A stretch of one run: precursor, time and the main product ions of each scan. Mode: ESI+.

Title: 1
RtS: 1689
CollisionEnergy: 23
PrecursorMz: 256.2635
peak_mz: [256.2633, 155.0332]
ab: [999, 7]

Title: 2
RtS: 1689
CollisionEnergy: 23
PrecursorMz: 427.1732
peak_mz: [427.1722, 409.1247, 391.3509, 267.1497, 93.8746, 64.9254]
ab: [999, 105, 139, 120, 107, 107]

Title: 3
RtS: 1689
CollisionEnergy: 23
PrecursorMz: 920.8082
peak_mz: [651.4094, 543.7099, 496.4026, 318.3102, 245.0549, 202.0888, 193.8782, 183.0812, 172.9678]
ab: [681, 564, 562, 597, 482, 999, 555, 602, 576]

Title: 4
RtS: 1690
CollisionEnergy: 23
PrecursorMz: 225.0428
peak_mz: [225.0432, 111.1391, 110.9803, 52.0248]
ab: [999, 254, 275, 259]

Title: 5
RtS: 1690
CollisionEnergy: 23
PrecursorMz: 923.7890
peak_mz: [923.7863, 649.3098, 630.0151, 377.7603, 321.7924, 316.7590, 202.0889, 163.0115]
ab: [999, 84, 86, 85, 81, 94, 172, 86]

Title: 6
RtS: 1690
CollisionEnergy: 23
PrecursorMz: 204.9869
peak_mz: [204.9869, 198.1062, 88.9782]
ab: [999, 97, 156]

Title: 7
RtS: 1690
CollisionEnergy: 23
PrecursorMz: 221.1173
peak_mz: [221.1171, 202.0656, 199.9453, 157.9653, 138.1487, 90.9767, 78.0342]
ab: [999, 177, 93, 82, 88, 341, 80]

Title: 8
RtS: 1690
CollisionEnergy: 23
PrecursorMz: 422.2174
peak_mz: [290.4567, 147.7255, 146.4573, 98.0073, 93.1001, 87.2605, 81.1485, 73.7770, 72.9625, 68.1998, 62.8098]
ab: [999, 923, 840, 842, 944, 832, 947, 775, 853, 818, 856]

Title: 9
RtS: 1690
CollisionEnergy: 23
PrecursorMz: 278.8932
peak_mz: [201.8270, 104.0689, 83.9491, 72.0286, 60.9432, 51.0549]
ab: [929, 786, 832, 999, 997, 856]

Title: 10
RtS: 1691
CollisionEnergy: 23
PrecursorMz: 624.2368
peak_mz: [545.4279, 372.1075, 218.1102, 173.2731, 157.7942, 152.5995, 111.5722, 104.5434, 70.3265]
ab: [974, 802, 999, 789, 916, 777, 783, 765, 830]

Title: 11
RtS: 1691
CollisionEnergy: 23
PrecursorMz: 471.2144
peak_mz: [471.2150, 457.7418, 331.9783, 331.9492, 197.2050, 139.0164, 128.8499, 76.8898]
ab: [999, 297, 376, 326, 350, 292, 272, 313]

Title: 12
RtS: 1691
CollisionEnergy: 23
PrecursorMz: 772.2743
peak_mz: [720.8860, 295.1034, 197.7764, 185.9607]
ab: [679, 999, 812, 694]

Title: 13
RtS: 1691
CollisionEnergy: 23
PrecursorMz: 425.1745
peak_mz: [425.1743, 408.0449, 389.7563, 328.1729, 276.3240, 166.9231, 57.0355]
ab: [999, 290, 318, 284, 293, 293, 274]

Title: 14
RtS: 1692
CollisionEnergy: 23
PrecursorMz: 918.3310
peak_mz: [686.2465, 604.2783, 557.2762, 414.1826, 328.6646, 324.1388]
ab: [794, 979, 823, 999, 899, 806]

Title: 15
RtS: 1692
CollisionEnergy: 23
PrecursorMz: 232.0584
peak_mz: [232.0583, 227.8096, 202.9874, 143.0100, 106.8488, 88.9782, 62.8949]
ab: [999, 128, 119, 148, 132, 125, 137]

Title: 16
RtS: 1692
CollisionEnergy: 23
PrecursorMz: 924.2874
peak_mz: [924.2924, 857.8856, 717.2388]
ab: [999, 302, 294]

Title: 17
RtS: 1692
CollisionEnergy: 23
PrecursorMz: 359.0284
peak_mz: [349.8681, 295.4974, 218.7566, 159.8729, 156.4471, 83.6974, 78.8045, 76.3062, 57.8129]
ab: [999, 853, 921, 873, 944, 831, 971, 992, 875]

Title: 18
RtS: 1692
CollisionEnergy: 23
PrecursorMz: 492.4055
peak_mz: [161.0504, 149.8147, 142.0911, 64.9492, 64.9468]
ab: [999, 936, 943, 923, 869]

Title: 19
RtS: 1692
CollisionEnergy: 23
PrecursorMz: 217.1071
peak_mz: [217.1071, 202.0658, 114.0394, 91.8782, 51.9953]
ab: [999, 424, 193, 231, 217]

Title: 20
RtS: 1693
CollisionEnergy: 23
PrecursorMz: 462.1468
peak_mz: [289.7812, 272.3032, 265.8728, 141.9574, 109.8831, 106.0259]
ab: [799, 956, 954, 926, 999, 821]

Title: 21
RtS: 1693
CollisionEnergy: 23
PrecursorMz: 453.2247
peak_mz: [453.2261, 427.1157, 314.7482, 274.2934, 202.0656, 62.9426]
ab: [999, 330, 365, 331, 523, 351]

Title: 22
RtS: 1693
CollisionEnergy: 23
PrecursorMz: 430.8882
peak_mz: [361.0277, 325.0096, 293.9855, 281.0550, 257.0110, 216.9328, 194.8004, 188.0566, 155.1121, 150.1852, 142.8425, 113.0520, 91.0574]
ab: [999, 542, 500, 479, 450, 499, 514, 467, 541, 440, 480, 519, 505]

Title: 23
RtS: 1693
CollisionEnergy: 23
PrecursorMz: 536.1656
peak_mz: [435.7608, 415.0379, 378.2262, 299.0621, 281.0510, 203.8273, 180.8512, 70.9273]
ab: [320, 435, 339, 999, 479, 325, 312, 357]

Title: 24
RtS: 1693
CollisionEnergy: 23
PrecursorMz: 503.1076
peak_mz: [425.7264, 415.0380, 340.7061, 299.0613, 289.9119, 281.0524, 167.0557]
ab: [289, 415, 250, 999, 297, 305, 423]

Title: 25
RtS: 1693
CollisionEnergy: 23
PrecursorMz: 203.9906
peak_mz: [203.9907, 197.1974, 137.9685, 113.9035]
ab: [999, 124, 142, 136]

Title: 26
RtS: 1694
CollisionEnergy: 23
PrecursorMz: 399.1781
peak_mz: [399.1776, 266.2335, 254.2926, 100.8922, 87.8986, 63.9762, 63.9697, 55.0402]
ab: [999, 19, 19, 21, 20, 20, 18, 19]

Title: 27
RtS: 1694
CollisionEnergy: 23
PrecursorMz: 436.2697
peak_mz: [424.1152, 278.8724, 203.8046, 163.8057, 136.0296, 135.9057, 60.9022, 56.0170]
ab: [988, 833, 999, 872, 793, 835, 850, 920]

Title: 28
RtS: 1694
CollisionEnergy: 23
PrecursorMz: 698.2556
peak_mz: [471.2191, 411.4258, 381.0302, 369.1219, 295.1032, 239.0945, 221.0839, 77.9044]
ab: [284, 305, 269, 991, 999, 740, 366, 260]

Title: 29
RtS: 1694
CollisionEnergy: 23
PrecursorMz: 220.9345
peak_mz: [202.0954, 196.1414, 159.8826, 90.9768]
ab: [295, 227, 242, 999]

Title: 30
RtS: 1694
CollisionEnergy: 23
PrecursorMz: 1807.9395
peak_mz: [1149.0505, 578.6615, 482.1405, 467.2009, 458.0001, 233.3647, 202.0888, 158.5664]
ab: [710, 666, 509, 629, 654, 601, 999, 568]

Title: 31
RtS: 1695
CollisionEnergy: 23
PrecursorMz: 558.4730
peak_mz: [453.9133, 390.9706, 307.7163, 264.2105, 80.0071]
ab: [851, 825, 993, 999, 798]

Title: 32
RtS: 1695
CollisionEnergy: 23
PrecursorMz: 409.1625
peak_mz: [409.1609, 367.8824, 308.0553, 176.8872, 111.0286, 54.0761]
ab: [999, 188, 199, 225, 178, 210]

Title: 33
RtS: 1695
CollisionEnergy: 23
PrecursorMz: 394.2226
peak_mz: [353.2388, 270.9082, 234.1393, 168.0878, 167.8658, 142.1393, 113.9774]
ab: [999, 757, 707, 782, 686, 860, 874]

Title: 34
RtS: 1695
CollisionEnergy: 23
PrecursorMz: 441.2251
peak_mz: [441.2244, 202.0656, 199.8676, 163.0454, 161.8272, 72.0735]
ab: [999, 62, 46, 45, 51, 48]

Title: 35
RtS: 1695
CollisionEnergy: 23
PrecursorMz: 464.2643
peak_mz: [314.9703, 96.9819, 85.0428, 67.9308, 65.9463, 54.0275]
ab: [999, 951, 899, 854, 962, 830]

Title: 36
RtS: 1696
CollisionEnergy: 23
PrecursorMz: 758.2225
peak_mz: [758.2261, 504.1165, 503.1075, 429.0888, 418.9972, 415.0366, 359.0285, 355.0695, 341.0182, 300.7903, 299.0617, 295.1038, 281.0508, 239.0952, 225.0435, 221.0847, 184.0738, 167.0558, 149.0451, 109.9840, 88.9783, 80.0016]
ab: [44, 37, 528, 547, 34, 330, 331, 373, 86, 36, 999, 81, 319, 177, 90, 119, 52, 121, 83, 27, 40, 29]

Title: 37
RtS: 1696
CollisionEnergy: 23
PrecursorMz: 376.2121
peak_mz: [376.2159, 346.3791, 112.9412, 103.0384, 88.9779, 61.9428]
ab: [887, 794, 870, 957, 999, 760]

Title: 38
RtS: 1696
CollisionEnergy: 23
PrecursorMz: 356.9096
peak_mz: [214.1621, 189.8994, 74.0556]
ab: [965, 999, 915]

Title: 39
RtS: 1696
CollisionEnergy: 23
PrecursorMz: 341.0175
peak_mz: [272.1277, 202.0655, 73.9034]
ab: [580, 999, 516]

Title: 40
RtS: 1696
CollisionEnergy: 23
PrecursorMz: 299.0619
peak_mz: [299.0621, 256.1350, 186.8327, 118.8498, 115.9918]
ab: [999, 947, 813, 895, 873]

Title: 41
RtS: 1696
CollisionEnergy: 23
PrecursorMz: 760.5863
peak_mz: [506.1043, 505.1074, 431.0859, 430.0887, 429.0888, 417.0357, 416.0366, 415.0370, 361.0287, 359.0269, 357.0682, 356.0700, 355.0707, 301.0585, 300.0624, 299.0612, 283.0480, 282.0511, 281.0514, 221.0851, 149.0451, 111.1301]
ab: [251, 672, 611, 248, 298, 439, 336, 155, 330, 271, 261, 340, 341, 751, 498, 999, 176, 188, 337, 160, 190, 147]

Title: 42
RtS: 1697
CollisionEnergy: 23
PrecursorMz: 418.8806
peak_mz: [370.3293, 359.7817, 152.9918, 62.9563]
ab: [922, 999, 898, 830]

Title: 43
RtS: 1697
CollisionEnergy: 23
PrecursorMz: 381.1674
peak_mz: [381.1673, 231.6626, 124.2135, 121.1343, 118.5521, 117.3522, 89.8516, 82.3679, 62.5513, 57.6803, 51.7064, 50.5108]
ab: [999, 59, 52, 56, 54, 54, 52, 56, 54, 67, 51, 49]

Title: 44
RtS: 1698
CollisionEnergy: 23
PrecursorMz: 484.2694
peak_mz: [484.2727, 114.1060, 84.8702, 62.0046, 59.9251]
ab: [999, 910, 948, 770, 869]

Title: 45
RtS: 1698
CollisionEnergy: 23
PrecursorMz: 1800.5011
peak_mz: [950.4115, 869.6503, 364.5529, 332.3045, 260.5911, 187.5495, 165.3379, 151.6510]
ab: [894, 829, 932, 845, 999, 906, 893, 942]

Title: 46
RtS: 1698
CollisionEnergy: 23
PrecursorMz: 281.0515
peak_mz: [281.0517, 189.2369, 149.6031, 107.3751, 100.6598, 84.4773, 82.4928, 76.0954, 70.6397, 61.3382]
ab: [999, 530, 637, 552, 637, 576, 586, 605, 583, 551]

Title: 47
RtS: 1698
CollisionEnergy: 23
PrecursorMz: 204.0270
peak_mz: [204.0271, 184.0594, 66.9779]
ab: [999, 170, 162]

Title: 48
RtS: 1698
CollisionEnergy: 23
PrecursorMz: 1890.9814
peak_mz: [1869.0383, 1650.3699, 1587.7701, 1433.0308, 1311.4202, 416.7758, 295.5399]
ab: [999, 772, 848, 961, 777, 836, 706]

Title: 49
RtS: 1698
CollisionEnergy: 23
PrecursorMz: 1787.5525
peak_mz: [1428.4774, 701.4554, 690.9237, 671.2971, 595.7020, 311.7566, 204.3143, 196.8534]
ab: [999, 825, 809, 813, 990, 782, 859, 801]

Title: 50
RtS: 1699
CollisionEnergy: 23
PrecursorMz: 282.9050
peak_mz: [203.0855, 197.3483, 192.3892, 122.6387, 99.8431, 92.6714, 58.6826, 52.1299, 51.6233, 51.1256]
ab: [999, 204, 219, 267, 224, 245, 198, 213, 204, 180]

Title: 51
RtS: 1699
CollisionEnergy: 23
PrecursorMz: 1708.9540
peak_mz: [1225.0986, 429.3551, 387.4279, 231.8336]
ab: [933, 999, 848, 877]

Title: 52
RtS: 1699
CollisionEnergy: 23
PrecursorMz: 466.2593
peak_mz: [450.1351, 336.6873, 287.1891, 198.7778, 128.9887, 115.0711, 87.9720, 66.0421]
ab: [889, 854, 914, 890, 999, 831, 826, 905]

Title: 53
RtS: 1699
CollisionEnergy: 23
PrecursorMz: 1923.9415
peak_mz: [1766.2942, 1139.7992, 996.9647, 730.0100, 643.6691, 318.5150, 191.4425, 168.6477, 155.6466]
ab: [999, 761, 675, 755, 850, 803, 643, 676, 670]

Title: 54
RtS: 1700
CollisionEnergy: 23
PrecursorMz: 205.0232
peak_mz: [205.0232, 202.0657, 186.9085, 156.1577, 103.8687, 88.9781]
ab: [999, 168, 92, 92, 95, 159]

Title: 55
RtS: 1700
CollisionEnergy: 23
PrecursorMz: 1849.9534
peak_mz: [1513.0579, 1377.4198, 1306.5206, 1052.2640, 405.1491, 284.9643, 250.2512]
ab: [999, 784, 907, 948, 773, 871, 800]

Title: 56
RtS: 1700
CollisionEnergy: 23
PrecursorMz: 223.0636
peak_mz: [223.0641, 110.9997, 69.9348, 65.9786, 55.0120]
ab: [999, 173, 184, 166, 196]

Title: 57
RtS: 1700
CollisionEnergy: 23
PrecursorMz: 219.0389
peak_mz: [219.0394, 175.6835, 165.6206, 91.1784, 62.5329, 49.4925]
ab: [999, 225, 224, 227, 205, 227]

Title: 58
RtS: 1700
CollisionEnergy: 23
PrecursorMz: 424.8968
peak_mz: [234.9292, 96.0236]
ab: [990, 999]

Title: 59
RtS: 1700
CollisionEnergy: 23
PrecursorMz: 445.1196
peak_mz: [359.0273, 298.9894, 278.7416, 273.2392, 208.9355, 94.9339, 77.9233]
ab: [999, 649, 655, 645, 789, 712, 726]

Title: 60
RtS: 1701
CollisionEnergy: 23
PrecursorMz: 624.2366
peak_mz: [601.9224, 517.9128, 314.1678, 276.2677, 237.1122, 236.1550, 221.0824, 189.2085, 177.8977, 88.9782, 73.0242, 72.9760, 65.9317]
ab: [732, 819, 729, 845, 702, 701, 683, 723, 713, 999, 727, 777, 959]

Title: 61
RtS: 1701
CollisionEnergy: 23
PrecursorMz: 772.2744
peak_mz: [601.9425, 598.2304, 407.3761, 299.8506, 295.1042, 291.7094, 227.1559, 203.1912, 97.8681, 80.9479]
ab: [999, 810, 989, 910, 754, 835, 876, 916, 754, 994]

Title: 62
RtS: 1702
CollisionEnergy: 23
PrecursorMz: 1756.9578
peak_mz: [1526.4650, 1352.1478, 1303.4705, 255.8695, 205.0853]
ab: [999, 807, 874, 790, 789]

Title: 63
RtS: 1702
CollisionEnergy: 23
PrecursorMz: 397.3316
peak_mz: [397.3326, 350.3968, 302.7389, 203.9366, 138.0432, 60.9090]
ab: [999, 457, 427, 390, 382, 379]

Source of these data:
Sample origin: Homo sapiens
Acquired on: Thermo Orbitrap Exploris 240
Study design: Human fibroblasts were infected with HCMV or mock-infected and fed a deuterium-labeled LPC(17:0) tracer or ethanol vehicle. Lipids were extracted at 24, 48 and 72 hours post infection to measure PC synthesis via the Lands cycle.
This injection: strain: HFF-hTERT fibroblasts; treatment: mock infection; material: cultured fibroblast cells; time: 72 hours post infection; infection status: Uninfected
Title: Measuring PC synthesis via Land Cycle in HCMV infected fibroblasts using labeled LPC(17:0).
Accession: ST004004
